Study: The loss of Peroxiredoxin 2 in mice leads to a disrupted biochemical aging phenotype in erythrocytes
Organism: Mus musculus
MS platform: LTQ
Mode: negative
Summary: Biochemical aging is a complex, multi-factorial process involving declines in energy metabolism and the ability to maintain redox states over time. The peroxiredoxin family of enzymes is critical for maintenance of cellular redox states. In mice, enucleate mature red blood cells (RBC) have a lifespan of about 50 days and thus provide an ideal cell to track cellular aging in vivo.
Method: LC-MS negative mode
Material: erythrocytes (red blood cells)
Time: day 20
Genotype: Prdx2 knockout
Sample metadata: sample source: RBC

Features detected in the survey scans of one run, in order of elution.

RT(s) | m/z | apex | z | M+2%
42 | 413.8 | 1.3e4 | - | -
42 | 770.3 | 1.3e4 | - | -
42 | 759.2 | 1.2e4 | - | -
42 | 630.2 | 1.2e4 | - | -
42 | 288.0 | 1.1e4 | - | -
42 | 847.1 | 1.1e4 | - | -
42 | 108.1 | 1.0e4 | - | -
42 | 760.2 | 1.0e4 | - | -
42 | 862.8 | 9.0e3 | - | -
42 | 877.7 | 8.3e3 | - | -
43 | 690.2 | 1.5e4 | - | -
43 | 413.1 | 1.4e4 | - | -
43 | 226.0 | 1.4e4 | - | -
43 | 612.9 | 1.4e4 | - | -
43 | 700.9 | 1.4e4 | - | -
43 | 664.3 | 1.4e4 | - | -
43 | 849.7 | 1.4e4 | - | -
43 | 830.1 | 1.3e4 | - | -
43 | 584.9 | 1.3e4 | - | -
43 | 824.0 | 1.3e4 | - | -
43 | 864.5 | 1.2e4 | - | -
43 | 814.1 | 1.1e4 | - | -
43 | 688.9 | 1.0e4 | - | -
43 | 117.1 | 1.0e4 | - | -
43 | 823.2 | 9.6e3 | - | -
43 | 116.1 | 9.2e3 | - | -
43 | 636.9 | 1.6e4 | 1 | -
43 | 573.9 | 1.6e4 | - | -
43 | 738.3 | 1.5e4 | - | -
43 | 772.7 | 1.5e4 | - | -
43 | 739.7 | 1.5e4 | - | -
43 | 253.2 | 1.4e4 | - | -
43 | 614.1 | 1.4e4 | - | -
43 | 610.0 | 1.3e4 | - | -
43 | 704.6 | 1.3e4 | - | -
43 | 603.1 | 1.2e4 | - | -
43 | 785.7 | 1.1e4 | - | -
43 | 714.0 | 1.1e4 | - | -
43 | 168.1 | 1.0e4 | - | -
43 | 810.9 | 8.1e3 | - | -
44 | 512.9 | 1.5e4 | - | -
44 | 473.9 | 1.3e4 | - | -
44 | 519.2 | 1.3e4 | - | -
44 | 650.3 | 1.3e4 | - | -
44 | 782.4 | 1.2e4 | - | -
44 | 560.8 | 1.1e4 | - | -
44 | 367.7 | 1.1e4 | - | -
44 | 208.1 | 9.9e3 | - | -
44 | 448.0 | 8.9e3 | - | -
44 | 827.4 | 8.7e3 | - | -
44 | 726.4 | 7.2e3 | - | -
44 | 388.0 | 7.0e3 | - | -
44 | 159.1 | 6.6e3 | - | -
44 | 528.3 | 1.3e4 | - | -
44 | 518.0 | 1.0e4 | - | -
44 | 535.9 | 9.5e3 | - | -
44 | 330.6 | 9.1e3 | - | -
44 | 346.8 | 8.6e3 | - | -
44 | 131.1 | 6.5e3 | - | -
45 | 100.1 | 6.9e3 | - | -
45 | 588.2 | 6.1e3 | - | -
45 | 207.0 | 3.7e3 | - | -
45 | 332.8 | 3.3e3 | - | -
45 | 364.0 | 5.9e3 | - | -
45 | 249.1 | 5.0e3 | - | -
45 | 379.1 | 2.4e3 | - | -
46 | 154.1 | 1.5e4 | - | -
46 | 341.1 | 9.4e3 | - | -
46 | 290.1 | 5.9e3 | - | -
46 | 403.9 | 1.3e3 | - | -
46 | 377.2 | 7.2e3 | 1 | -
46 | 393.1 | 6.9e3 | - | -
46 | 401.2 | 6.5e3 | - | -
46 | 338.2 | 4.9e3 | - | -
46 | 304.1 | 2.3e3 | - | -
46 | 380.0 | 2.0e3 | - | -
46 | 421.8 | 1.6e3 | - | -
47 | 400.1 | 3.9e3 | - | -
47 | 368.2 | 3.5e3 | - | -
47 | 321.3 | 2.9e3 | - | -
47 | 348.3 | 2.3e3 | - | -
47 | 133.1 | 1.0e4 | - | -
47 | 114.1 | 6.4e3 | - | -
47 | 140.2 | 3.7e3 | - | -
47 | 392.5 | 3.1e3 | - | -
47 | 142.2 | 3.1e3 | - | -
47 | 176.1 | 3.0e3 | - | -
47 | 305.1 | 2.9e3 | - | -
47 | 202.2 | 2.2e3 | - | -
47 | 416.3 | 2.1e3 | - | -
47 | 313.1 | 2.1e3 | - | -
47 | 314.2 | 2.1e3 | - | -
47 | 274.2 | 2.0e3 | - | -
47 | 384.2 | 1.6e3 | - | -
47 | 302.3 | 1.3e3 | - | -
47 | 266.2 | 2.3e3 | - | -
48 | 265.1 | 2.2e3 | - | -
48 | 330.9 | 2.0e3 | - | -
48 | 343.2 | 1.7e3 | - | -
49 | 228.1 | 1.3e4 | - | -
